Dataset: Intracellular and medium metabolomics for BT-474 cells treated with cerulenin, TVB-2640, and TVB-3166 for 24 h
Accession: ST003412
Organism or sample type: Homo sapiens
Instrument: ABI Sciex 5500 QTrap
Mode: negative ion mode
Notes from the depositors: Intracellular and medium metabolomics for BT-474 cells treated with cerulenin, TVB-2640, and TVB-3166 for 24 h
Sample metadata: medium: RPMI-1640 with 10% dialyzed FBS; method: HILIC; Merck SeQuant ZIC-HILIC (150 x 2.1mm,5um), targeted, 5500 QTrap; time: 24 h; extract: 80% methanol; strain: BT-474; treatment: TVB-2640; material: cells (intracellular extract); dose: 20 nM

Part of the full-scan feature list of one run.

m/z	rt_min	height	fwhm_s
120.012	7.31	6.4e4	12
111.009	7.37	1.0e5	5
78.960	7.47	6.8e3	5
115.004	7.53	9.3e6	12
71.014	7.53	4.3e6	12
71.014	7.53	1.1e6	10
408.011	7.53	8.0e3	3
408.011	7.54	1.2e4	9
78.960	7.56	5.4e3	9
408.011	7.60	1.0e4	7
408.011	7.62	9.4e3	5
408.011	7.70	3.3e3	4
408.011	7.71	1.9e3	4
74.007	7.84	1.0e3	13
408.011	7.88	5.3e3	5
78.960	7.88	4.3e3	6
408.011	7.90	7.6e3	11
408.011	7.94	9.6e3	6
426.020	7.94	6.4e3	11
78.960	7.94	5.2e3	5
408.011	7.96	7.7e3	5
120.012	8.00	3.7e3	7
87.009	8.04	1.9e4	24
78.960	8.28	4.5e3	11
408.011	8.32	6.0e2	8
408.011	8.49	8.0e2	6
408.011	8.52	6.0e2	4
408.011	8.71	8.0e2	7
408.011	8.83	7.0e2	2
111.009	8.88	7.5e6	31
173.009	8.88	7.6e5	27
78.960	8.89	2.4e3	21
78.960	8.97	3.0e3	13
408.011	9.03	5.0e2	4
408.011	9.16	8.9e2	6
78.960	9.26	1.3e3	4
78.960	9.27	2.2e3	11
78.960	9.43	1.1e3	3
78.960	9.53	1.3e3	8
78.960	9.57	1.3e3	8
78.960	9.86	7.4e2	3
131.083	12.89	2.0e6	18
156.078	12.89	1.2e5	18
111.009	15.15	1.4e4	20
173.009	15.29	9.3e3	28
